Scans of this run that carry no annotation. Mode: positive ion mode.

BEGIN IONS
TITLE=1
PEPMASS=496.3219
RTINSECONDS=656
494.5659 999
496.3219 513
226.9513 286
455.3259 151
159.1181 98
212.1133 98
158.9644 86
172.1188 86
155.0820 85
362.9274 82
123.1160 75
456.3115 75
131.1119 72
210.8000 63
493.5722 63
324.3605 62
107.0825 61
108.0950 57
END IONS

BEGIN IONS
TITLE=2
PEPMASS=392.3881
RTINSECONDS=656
392.3898 999
130.1531 154
158.9708 144
213.2052 114
167.0422 107
198.1934 99
181.0793 87
161.0924 80
121.1033 78
226.2105 78
343.9718 78
123.0936 74
142.1245 74
282.2784 74
359.2004 74
45.0469 73
307.9037 73
377.1938 73
END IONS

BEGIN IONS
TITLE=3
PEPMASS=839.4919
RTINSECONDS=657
839.4948 999
583.2476 256
226.9488 240
584.2497 208
498.9084 165
702.8668 158
399.1937 135
158.9617 132
362.9342 118
836.5894 90
291.1911 88
566.8899 88
430.9083 85
349.1959 83
481.3069 83
719.7674 83
487.0965 80
213.1294 78
END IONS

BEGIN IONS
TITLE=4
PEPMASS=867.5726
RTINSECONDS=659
867.5699 999
593.2745 859
533.2552 414
363.1924 296
295.1290 197
175.0689 173
364.1966 165
226.9525 164
431.2586 161
594.2721 151
259.1678 148
296.1346 142
449.2820 128
432.2532 126
833.5284 120
285.1860 118
329.2388 117
242.9298 113
END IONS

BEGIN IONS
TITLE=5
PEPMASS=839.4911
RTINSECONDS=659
839.4895 999
583.2541 350
226.9510 230
702.8395 214
430.9164 151
227.9605 112
498.9017 112
210.9674 82
821.5592 82
445.2612 79
584.2498 77
584.3096 76
329.0279 73
466.3521 73
790.4614 73
835.9435 73
319.2262 71
701.4583 71
END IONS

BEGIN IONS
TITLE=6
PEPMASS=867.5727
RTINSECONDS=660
867.5728 999
593.2753 551
226.9534 291
363.1923 288
592.2699 284
865.5098 266
295.1278 204
229.1231 194
531.3086 178
533.2549 174
217.1167 167
432.2612 153
364.1926 143
297.1786 137
534.2674 127
271.1643 124
594.2757 118
161.0947 113
END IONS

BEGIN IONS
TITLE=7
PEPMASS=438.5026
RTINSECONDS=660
438.5011 999
371.1625 74
435.3335 74
366.4519 50
157.0958 46
242.2942 44
132.0180 43
214.2448 42
219.9707 42
270.9746 42
430.0934 41
184.8857 40
226.9531 40
268.2687 38
320.8069 37
365.1957 37
186.2141 36
150.0254 35
END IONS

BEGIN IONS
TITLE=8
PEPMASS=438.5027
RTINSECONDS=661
438.5041 999
371.1631 102
242.2845 73
321.2494 54
414.2728 42
300.7756 42
109.1071 40
128.9807 39
425.2494 39
147.1097 37
214.2508 37
431.8662 37
271.1518 36
329.2397 36
342.2127 35
365.8586 35
368.4131 34
242.1798 33
END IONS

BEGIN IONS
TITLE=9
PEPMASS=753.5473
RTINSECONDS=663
711.3824 999
709.3808 799
710.3776 642
753.5507 603
712.3792 448
497.3068 157
313.2729 139
713.3804 132
693.3527 70
655.3052 69
695.3535 61
751.4270 60
314.2787 56
341.2635 56
749.5121 56
525.3436 55
751.4901 55
497.2552 53
END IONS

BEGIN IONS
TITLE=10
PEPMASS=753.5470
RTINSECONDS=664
709.3800 999
711.3799 851
753.5464 675
710.3870 629
712.3832 507
497.3090 212
713.3825 133
695.3604 114
313.2719 69
158.9656 67
694.3350 66
693.3505 64
469.2780 62
498.3134 58
441.2873 57
751.5299 53
601.4809 50
653.3123 50
END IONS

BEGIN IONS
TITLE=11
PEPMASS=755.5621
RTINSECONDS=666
711.3806 999
753.5521 866
712.3810 493
710.3879 343
713.3892 276
696.3365 177
497.3078 150
498.3129 145
313.2694 120
709.3861 105
714.3919 96
523.2264 94
695.3519 80
711.6497 73
669.5054 69
145.0537 68
741.1719 68
574.4016 65
END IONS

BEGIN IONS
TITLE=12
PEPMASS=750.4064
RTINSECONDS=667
709.3839 999
711.3840 501
710.3834 474
712.3792 162
497.3047 77
713.3987 57
695.3344 50
226.9508 28
498.3049 28
631.4296 27
313.2719 26
314.2803 25
653.3062 25
693.3513 24
665.1492 23
750.4068 22
707.3488 20
145.0483 20
END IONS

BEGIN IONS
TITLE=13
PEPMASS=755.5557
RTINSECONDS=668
711.3821 999
712.3847 719
753.5479 711
710.3909 411
713.3867 199
497.3153 176
696.3572 172
755.5634 151
498.3082 94
655.3019 89
752.5113 89
695.3546 83
313.2748 73
523.0978 67
721.9158 66
196.2091 64
369.3116 64
499.3405 62
END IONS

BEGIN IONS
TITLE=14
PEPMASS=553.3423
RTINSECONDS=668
497.2783 999
498.2772 369
441.2150 200
550.6264 119
442.2193 115
499.2803 112
551.3586 68
385.1461 60
500.3600 53
551.6370 52
495.3661 49
551.3755 49
551.5026 45
365.6823 41
453.6614 40
419.0047 39
360.1129 38
368.8748 38
END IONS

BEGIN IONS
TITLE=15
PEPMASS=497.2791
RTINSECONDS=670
494.5629 999
495.5647 591
226.9520 423
362.9291 223
227.9652 161
242.2753 144
112.9063 116
385.2011 102
270.3249 98
268.2943 92
494.1971 89
145.1102 85
157.0981 85
405.8568 81
430.9020 81
156.9858 79
118.1275 78
233.0952 78
END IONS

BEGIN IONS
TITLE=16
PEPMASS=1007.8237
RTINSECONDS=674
515.4044 999
193.1201 566
237.1099 326
516.4036 256
417.2707 199
226.9518 146
702.8889 128
868.5752 120
943.3098 120
465.2301 108
194.1217 100
270.0511 100
566.8986 100
634.8770 100
175.1346 98
184.8827 98
333.0912 98
380.9124 98
END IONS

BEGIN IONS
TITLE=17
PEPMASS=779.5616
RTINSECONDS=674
779.5670 999
497.3031 234
523.3291 224
226.9505 105
313.2633 102
777.5375 90
498.3038 83
524.3306 74
141.1370 73
303.1902 73
776.3589 72
269.1992 67
775.4553 67
339.2907 65
476.3234 65
565.4496 65
394.2471 64
591.3911 64
END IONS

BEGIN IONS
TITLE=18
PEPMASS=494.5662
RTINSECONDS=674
494.5675 999
242.2825 76
226.9529 70
492.5460 69
270.2807 65
270.8312 65
249.7933 58
152.9949 57
151.1199 55
358.1492 54
438.3224 53
242.2546 51
425.1417 51
193.0883 50
271.1588 49
447.7772 49
107.9669 48
477.3730 48
END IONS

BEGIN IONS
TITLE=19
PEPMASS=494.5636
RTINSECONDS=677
494.5652 999
226.9496 128
491.3595 82
491.4561 82
492.5486 78
270.2674 64
242.2828 62
369.2766 54
456.3150 54
192.0935 52
243.2462 52
362.9210 52
489.8186 51
155.0694 49
490.8146 49
443.2643 46
57.8895 45
190.8872 45
END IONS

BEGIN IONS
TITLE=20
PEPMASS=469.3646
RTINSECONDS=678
469.3636 999
466.5337 799
467.5364 733
466.3174 85
242.2867 73
438.7924 58
371.4217 52
270.3167 51
425.3643 49
243.2835 48
467.3131 47
450.4883 44
136.0758 43
270.3395 43
458.4137 43
116.0474 41
421.7679 41
329.1753 40
END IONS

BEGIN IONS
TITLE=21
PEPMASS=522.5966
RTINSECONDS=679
522.6005 999
270.3131 145
455.3338 96
67.9129 93
294.1815 84
520.5778 79
456.8341 72
251.1630 69
388.8524 66
86.0896 64
482.3639 64
320.8560 61
272.0767 60
406.8407 60
377.2592 57
184.8901 53
520.5440 52
520.4545 50
END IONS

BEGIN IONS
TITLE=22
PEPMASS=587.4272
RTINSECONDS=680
587.4222 999
359.2166 141
341.2070 105
243.9485 75
360.2217 75
274.1521 67
247.1287 65
383.2047 65
197.9776 62
321.0069 61
584.4796 61
585.5916 57
226.9440 56
519.2128 55
453.1790 53
216.1532 52
319.2229 51
585.4030 51
END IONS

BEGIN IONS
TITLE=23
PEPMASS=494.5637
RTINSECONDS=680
494.5645 999
226.9535 131
486.1743 73
271.3148 65
235.9639 60
362.2279 60
270.3160 59
191.2092 53
294.9501 52
436.4610 52
256.3019 50
298.3437 50
434.3684 49
172.1192 47
242.2518 47
455.1204 47
158.9603 45
433.1576 45
END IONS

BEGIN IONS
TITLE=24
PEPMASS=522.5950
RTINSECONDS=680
522.5978 999
184.8895 145
520.5501 101
406.8528 77
212.0617 74
159.9652 65
203.0730 62
443.3485 61
463.6829 60
519.4758 58
443.3820 56
455.0536 56
456.8460 56
520.3360 53
246.1418 52
388.8491 50
319.2158 49
369.2157 49
END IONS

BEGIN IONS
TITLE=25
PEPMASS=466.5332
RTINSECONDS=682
466.5337 999
107.9728 37
240.2571 33
295.3329 32
338.1494 32
265.9658 30
161.1301 30
427.3531 28
157.1333 27
269.0615 27
152.9281 27
116.0495 26
337.1584 26
226.9502 25
319.1018 24
242.2810 23
263.1205 23
357.2337 23
END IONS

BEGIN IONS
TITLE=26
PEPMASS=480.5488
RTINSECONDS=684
480.5490 999
477.2763 60
477.3372 55
229.2708 54
387.6707 54
235.2093 53
327.1189 52
411.1191 52
478.3889 50
256.2954 47
360.2230 47
478.3509 46
478.5076 46
383.7503 45
436.3404 44
443.3191 44
304.9178 41
242.2851 40
END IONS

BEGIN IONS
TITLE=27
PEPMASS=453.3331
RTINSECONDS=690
453.3336 999
187.0363 492
88.9009 102
450.3678 99
207.0951 95
188.0466 93
333.8459 88
166.1640 84
214.2124 82
410.8178 82
186.1279 80
195.2128 76
451.3942 71
259.2905 69
450.8954 69
409.2541 67
294.9442 65
205.0413 58
END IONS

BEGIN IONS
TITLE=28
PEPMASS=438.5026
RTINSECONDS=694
438.5041 999
394.4055 110
435.3068 55
130.1726 52
215.2560 52
353.9732 46
214.2490 45
416.8052 45
371.1552 44
325.3977 43
404.2805 42
270.2812 41
248.7815 40
213.2026 39
248.1039 39
301.2043 39
149.1374 38
130.1521 36
END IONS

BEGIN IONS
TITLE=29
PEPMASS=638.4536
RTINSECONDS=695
638.4539 999
309.2759 203
362.9291 172
226.9522 146
158.9656 113
556.4228 109
636.4108 108
636.6034 106
512.8466 98
156.9885 93
277.1621 88
569.3828 82
635.3991 82
570.3425 80
226.8511 79
379.2058 79
329.2408 77
256.2538 76
END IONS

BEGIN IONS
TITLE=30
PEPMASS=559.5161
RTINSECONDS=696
559.5157 999
557.3513 122
163.0405 106
259.1772 97
337.2409 93
189.0794 91
263.1246 86
211.1466 81
557.4865 77
466.3088 75
513.3696 75
557.3834 75
235.1297 73
300.1095 72
357.9146 70
420.9026 68
496.3947 68
556.6890 68
END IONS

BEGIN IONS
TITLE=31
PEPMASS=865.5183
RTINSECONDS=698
593.2744 999
865.5191 557
592.2675 495
533.2539 392
583.2552 211
587.2249 209
566.8895 178
588.2265 178
358.2310 175
318.1815 164
490.9600 159
589.2158 156
146.1177 153
91.1230 150
399.0103 150
445.2778 150
410.2596 147
156.0324 136
END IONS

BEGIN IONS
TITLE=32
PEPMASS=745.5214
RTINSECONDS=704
745.5217 999
517.3489 504
518.3538 207
251.1603 141
709.3799 95
226.9530 93
267.1925 81
161.1311 71
472.9067 69
495.3716 60
290.1500 57
517.4224 56
320.8670 55
743.5090 55
742.4807 54
141.9559 51
167.1473 51
200.9546 50
END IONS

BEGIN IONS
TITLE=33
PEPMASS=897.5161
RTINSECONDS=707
897.5179 999
593.2740 660
594.2766 387
533.2543 252
540.2481 199
592.2658 199
539.2435 197
865.4863 175
563.2686 174
866.4813 158
521.2592 145
894.5486 135
534.2592 130
548.2895 126
591.2618 126
460.2295 122
226.9569 113
352.9173 110
END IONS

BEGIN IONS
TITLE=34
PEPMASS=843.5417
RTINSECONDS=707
843.5452 999
565.2427 660
503.2444 610
566.2434 310
567.2576 227
504.2459 199
521.2554 173
226.9501 157
522.2578 141
492.1938 106
840.5117 102
297.7802 93
295.9456 91
499.3884 91
491.2074 90
307.2334 88
839.7081 88
477.1721 87
END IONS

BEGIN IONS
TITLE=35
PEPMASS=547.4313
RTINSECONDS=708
547.4360 999
319.2234 292
545.3641 178
544.5264 150
545.5373 140
499.9672 84
264.9059 74
279.2108 73
386.9583 69
309.1518 67
368.9714 67
188.9785 66
240.0570 66
511.2984 63
477.4639 60
489.3351 60
539.7795 60
298.3612 59
END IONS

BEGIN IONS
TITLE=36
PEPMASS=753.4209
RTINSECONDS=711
685.4387 999
686.4376 518
753.4241 171
711.3743 140
687.4369 137
709.3750 137
430.9127 105
712.3840 102
238.1642 79
751.6426 77
260.9076 75
694.3561 69
617.9781 68
226.9535 64
566.4528 64
158.9600 62
236.1231 62
670.4982 62
END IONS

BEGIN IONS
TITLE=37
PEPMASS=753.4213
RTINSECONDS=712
685.4334 999
686.4292 488
710.3828 176
753.4257 152
712.3860 127
709.3737 126
687.4399 116
711.3830 105
226.9498 98
236.1104 61
515.8935 54
151.0828 53
328.1670 53
688.4445 53
685.5205 52
208.0808 50
198.0979 49
712.4329 49
END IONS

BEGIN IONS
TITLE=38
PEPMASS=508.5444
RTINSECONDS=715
256.3190 999
496.7359 982
413.8112 946
225.8482 928
371.3628 892
309.7792 874
488.5441 874
506.7942 874
506.5896 857
237.1542 839
183.0941 803
273.9041 803
388.4803 785
486.1665 785
447.1954 767
486.6627 767
139.0825 732
307.2961 732
END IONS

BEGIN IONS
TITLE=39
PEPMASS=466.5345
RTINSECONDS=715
121.1647 999
285.2607 816
218.2749 783
244.7650 750
464.7550 750
159.0366 700
176.0307 700
214.2671 682
312.2437 633
463.5103 633
464.0085 633
464.6777 633
390.4013 616
301.3581 583
400.4042 583
227.0563 566
END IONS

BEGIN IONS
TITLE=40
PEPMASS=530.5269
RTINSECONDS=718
530.5267 999
226.9530 149
528.5581 63
158.9618 54
273.1930 50
487.1384 46
254.2817 43
380.3878 43
496.3889 42
240.0620 39
527.5154 39
198.1393 37
344.2029 35
527.3600 35
436.8628 35
404.1820 34
510.3828 34
106.9492 33
END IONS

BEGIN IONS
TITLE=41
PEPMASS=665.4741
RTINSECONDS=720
193.1194 999
237.1083 407
665.4658 377
495.2665 259
158.9602 245
238.1122 242
226.9526 232
194.1207 185
440.1979 152
430.9149 148
663.4083 145
618.4912 135
125.0619 131
496.2693 131
362.9255 127
662.4288 126
663.4554 116
526.9500 101
END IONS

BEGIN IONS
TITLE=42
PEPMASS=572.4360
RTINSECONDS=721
572.4382 999
530.5334 550
570.0618 221
531.5378 200
320.2579 196
539.4036 193
530.5038 186
220.0916 171
330.2323 164
570.2851 164
227.9538 161
274.1595 161
342.2531 161
230.0365 157
404.9195 157
569.3663 157
119.0899 150
540.8329 150
END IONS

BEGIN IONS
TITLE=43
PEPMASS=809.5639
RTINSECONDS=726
146.1184 999
535.2784 421
158.9653 192
809.5567 160
536.2660 142
807.5494 137
226.9511 133
489.2643 133
629.5043 130
806.6122 130
153.1252 126
109.1030 121
151.1221 121
239.1295 112
384.2340 112
147.1194 110
529.9752 110
788.7117 110
END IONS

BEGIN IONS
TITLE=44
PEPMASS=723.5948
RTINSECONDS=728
685.4349 999
686.4356 369
226.9524 135
245.1534 89
723.5986 65
685.1131 59
687.4446 54
467.2760 50
720.4716 45
721.4594 44
516.8970 40
379.8995 40
185.1400 38
142.9439 37
272.6970 35
686.6455 35
633.4689 34
521.8863 34
END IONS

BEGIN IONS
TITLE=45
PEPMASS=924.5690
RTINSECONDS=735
537.2252 999
645.2668 895
924.5645 569
613.2436 499
538.2292 403
646.2711 317
226.9498 168
614.2382 151
647.2672 97
581.2164 91
582.2326 77
539.2308 73
615.2422 51
158.9661 42
571.2383 42
922.0114 42
583.2195 41
541.2419 40
END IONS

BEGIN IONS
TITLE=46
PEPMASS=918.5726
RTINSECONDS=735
537.2274 999
645.2650 568
613.2458 378
918.5722 268
639.2812 190
579.2559 130
581.2158 126
538.2305 120
646.2791 116
569.2524 82
565.2554 81
430.9031 79
465.2147 79
614.2327 77
592.2711 69
580.2660 63
787.8509 61
226.9502 56
END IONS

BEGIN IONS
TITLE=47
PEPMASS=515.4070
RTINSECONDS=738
237.1097 999
515.4020 405
226.9507 326
158.9630 230
238.1207 203
91.0508 126
164.1148 112
175.9603 112
282.3151 110
471.1047 108
244.9472 103
236.7715 101
202.7950 99
276.1360 99
329.2460 99
471.2430 99
219.0939 97
220.1066 95
END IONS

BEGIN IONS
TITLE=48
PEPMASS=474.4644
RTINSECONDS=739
474.4633 999
433.3442 519
132.9873 154
471.3282 134
434.3388 132
472.4921 113
447.1705 98
260.8980 97
471.1083 95
173.1195 91
472.1298 90
414.1638 88
398.7368 86
434.1361 82
451.3637 81
116.0506 73
391.8241 73
394.3574 73
END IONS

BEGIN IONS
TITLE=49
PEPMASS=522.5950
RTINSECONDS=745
522.5999 999
298.3555 88
201.1726 82
320.8705 77
519.3470 72
255.1066 70
152.1424 65
454.1521 63
488.8310 63
94.0053 62
184.8865 62
520.5778 61
243.0925 59
461.3611 59
298.3005 55
375.7513 54
514.8755 54
125.1318 53
END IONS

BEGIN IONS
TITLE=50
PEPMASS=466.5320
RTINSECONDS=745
466.5332 999
404.3578 79
196.0957 71
243.0522 69
308.1636 68
53.9494 66
464.5305 64
228.9527 56
243.9370 55
242.2882 50
END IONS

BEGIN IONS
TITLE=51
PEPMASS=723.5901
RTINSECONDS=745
685.4380 999
686.4422 453
687.4418 141
723.5948 92
158.9584 69
177.0930 69
329.2082 63
430.9040 61
494.5704 58
721.4899 57
335.2007 55
563.0499 54
428.1870 51
688.8681 49
198.1131 48
313.2130 48
464.3455 48
49.0795 47
END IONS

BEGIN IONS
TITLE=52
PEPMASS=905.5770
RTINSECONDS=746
627.2797 999
905.5779 898
567.2613 527
626.2764 381
903.5732 250
226.9532 230
628.2884 229
592.2642 219
634.8758 218
624.2922 215
901.5930 199
591.2561 178
568.2685 176
902.5832 171
629.2787 158
623.2875 118
532.2518 111
625.2941 110
END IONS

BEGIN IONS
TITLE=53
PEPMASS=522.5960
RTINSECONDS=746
522.5959 999
520.5794 140
270.3117 120
519.8612 82
243.0756 81
151.1025 78
197.1439 78
68.8955 76
271.2860 75
105.0704 73
294.9363 70
519.3308 67
186.8910 65
216.9238 64
226.9532 64
184.8896 59
269.3064 59
365.2339 58
END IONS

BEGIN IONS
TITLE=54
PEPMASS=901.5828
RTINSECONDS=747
627.2793 999
591.2617 769
901.5851 688
567.2531 628
226.9510 606
563.2665 506
623.2849 498
626.2681 463
628.2939 463
624.2902 390
593.2793 384
531.2359 281
552.2416 233
559.2319 233
899.5195 225
158.9639 217
564.2706 217
625.2678 192
END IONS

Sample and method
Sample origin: Cyanobacteria
Instrument: maXis
Method: maXis instrument
Dataset: Cyanobacterial collection Plate31
